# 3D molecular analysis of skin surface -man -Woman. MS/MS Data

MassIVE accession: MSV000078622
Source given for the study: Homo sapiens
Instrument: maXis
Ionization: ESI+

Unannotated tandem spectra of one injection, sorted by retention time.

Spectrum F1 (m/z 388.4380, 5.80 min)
peak	m/z	Int.
1	95.0849	799
2	121.0321	672
3	198.0112	581
4	200.2038	708
5	202.9015	926
6	202.9752	164
7	217.8833	109
8	225.2219	527
9	229.1475	600
10	244.8124	745
11	269.2541	944
12	270.0013	781
13	270.2635	781
14	292.9156	726
15	298.9706	799
16	304.8686	400
17	316.1260	636
18	328.1783	781
19	328.9357	581
20	329.2353	654
21	329.9722	672
22	331.1445	490
23	349.1383	254
24	357.0758	999
25	357.1886	817
26	366.9983	581
27	370.9539	654

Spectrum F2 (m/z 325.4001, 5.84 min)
peak	m/z	Int.
1	98.9850	460
2	103.0786	353
3	111.1179	323
4	141.1061	607
5	149.9233	421
6	151.1487	392
7	184.1596	588
8	195.1795	519
9	207.1292	333
10	228.0074	382
11	241.1064	353
12	243.0195	401
13	263.1082	343
14	264.1031	451
15	267.1469	323
16	267.2639	460
17	268.7603	451
18	279.9708	441
19	282.2763	343
20	282.2991	656
21	285.2790	431
22	286.2759	999
23	303.0924	441
24	307.2007	353
25	308.2792	323
26	309.6922	509
27	323.1630	333
28	323.2659	451

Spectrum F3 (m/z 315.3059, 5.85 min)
peak	m/z	Int.
1	131.0008	566
2	183.1350	516
3	187.0764	682
4	206.9803	649
5	220.9337	433
6	245.1021	500
7	262.0764	366
8	280.9982	916
9	281.0648	666
10	293.0620	599
11	295.2285	566
12	296.2932	483
13	297.2975	716
14	311.1225	250
15	313.2086	999

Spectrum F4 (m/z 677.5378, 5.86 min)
peak	m/z	Int.
1	135.0464	518
2	180.8748	594
3	209.1562	430
4	239.1177	493
5	301.0970	405
6	363.3368	544
7	378.1587	379
8	405.3075	417
9	410.8824	658
10	438.8614	442
11	442.0350	620
12	448.2142	683
13	482.3021	481
14	482.9009	367
15	489.2793	594
16	491.8750	518
17	494.0043	417
18	511.3480	430
19	515.3286	468
20	553.3405	430
21	589.1259	392
22	615.2167	999
23	632.9213	455
24	639.4001	405
25	656.5647	847
26	657.2174	518
27	662.4306	379
28	675.4605	518

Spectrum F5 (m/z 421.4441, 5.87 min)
peak	m/z	Int.
1	115.0341	384
2	126.1393	395
3	149.0306	494
4	156.9271	165
5	216.9066	395
6	220.0623	472
7	226.0500	362
8	235.9013	351
9	248.9613	516
10	251.9148	406
11	261.0662	296
12	287.0408	439
13	289.1448	318
14	295.1916	351
15	296.2923	670
16	301.2147	439
17	301.2389	252
18	315.0482	505
19	318.2727	999
20	320.2896	351
21	321.7262	330
22	332.2208	615
23	363.3314	494
24	375.1817	582
25	408.9452	417
26	414.7759	99
27	419.1435	439
28	419.2638	417

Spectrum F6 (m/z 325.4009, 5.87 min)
peak	m/z	Int.
1	114.9403	156
2	116.9821	554
3	124.1494	506
4	149.1302	614
5	153.1368	421
6	155.1178	445
7	157.8557	650
8	164.0219	241
9	184.8489	674
10	211.1751	445
11	225.1982	698
12	233.9617	409
13	238.1191	542
14	253.2366	650
15	265.0679	506
16	267.1776	433
17	267.2687	782
18	269.1652	433
19	281.2905	999
20	282.3027	458
21	285.2687	421
22	287.2937	566
23	307.2638	409
24	308.2271	494
25	310.1303	181
26	321.2090	662
27	323.1160	554
28	323.1840	325

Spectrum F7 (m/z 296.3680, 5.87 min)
peak	m/z	Int.
1	107.0863	829
2	159.1332	893
3	161.1408	871
4	181.0517	701
5	226.9483	999
6	257.2450	956
7	270.8260	956
8	293.2497	425
9	294.2058	701

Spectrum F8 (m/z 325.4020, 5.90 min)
peak	m/z	Int.
1	97.0781	627
2	125.1045	500
3	125.1290	406
4	126.0365	441
5	133.0838	325
6	141.1016	372
7	194.0694	70
8	195.1770	372
9	195.9533	418
10	202.1542	81
11	265.2526	464
12	279.2335	372
13	281.2951	650
14	282.3175	453
15	285.2778	999
16	290.0760	546
17	298.9296	453
18	301.1601	360
19	306.1209	685
20	307.3091	476
21	308.8842	255
22	310.6843	453
23	313.9897	360
24	316.8732	255
25	318.7674	476
26	323.1590	557
27	323.2484	430

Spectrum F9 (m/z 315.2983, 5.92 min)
peak	m/z	Int.
1	183.8384	597
2	186.9757	482
3	220.9603	299
4	220.9928	482
5	239.9862	138
6	243.2087	436
7	261.0788	597
8	269.9849	299
9	275.1553	425
10	280.3082	299
11	281.3118	494
12	282.0732	482
13	298.3138	276
14	310.2807	264
15	313.1296	551
16	313.1719	402
17	313.2082	999

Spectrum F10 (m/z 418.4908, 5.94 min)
peak	m/z	Int.
1	146.9343	833
2	158.9648	999
3	164.0726	500
4	166.9806	703
5	195.0516	888
6	264.7598	592
7	294.3065	647
8	304.0213	795
9	304.9657	888
10	305.7724	352
11	313.0767	888
12	313.3372	851
13	317.9042	888
14	320.9803	944
15	330.9812	795
16	332.9496	740
17	333.9561	555
18	339.2639	795
19	347.1149	629
20	353.0116	537
21	353.4379	278
22	356.9854	906
23	357.2222	462
24	361.3141	592
25	396.2019	740
26	403.9784	537
27	416.3044	537
28	416.7755	592

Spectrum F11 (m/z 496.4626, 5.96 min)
peak	m/z	Int.
1	98.9869	376
2	104.1059	854
3	124.9964	555
4	135.0021	324
5	166.0897	367
6	169.9271	350
7	170.0776	376
8	173.1166	401
9	184.0710	999
10	227.1339	342
11	233.1617	376
12	237.1618	342
13	269.9848	342
14	284.9173	444
15	325.9760	324
16	345.2565	401
17	357.1449	316
18	367.1773	376
19	384.1718	367
20	397.6766	470
21	418.2595	316
22	427.9014	444
23	434.8357	453
24	476.0909	359
25	478.3366	342
26	481.2407	359
27	494.3090	564
28	494.3579	350

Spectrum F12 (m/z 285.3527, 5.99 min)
peak	m/z	Int.
1	96.0555	666
2	156.9844	832
3	193.0673	516
4	193.1558	965
5	204.9816	266
6	212.9832	583
7	236.9354	866
8	239.1979	350
9	243.1251	483
10	248.1770	500
11	265.2525	949
12	275.1919	250
13	276.3417	999
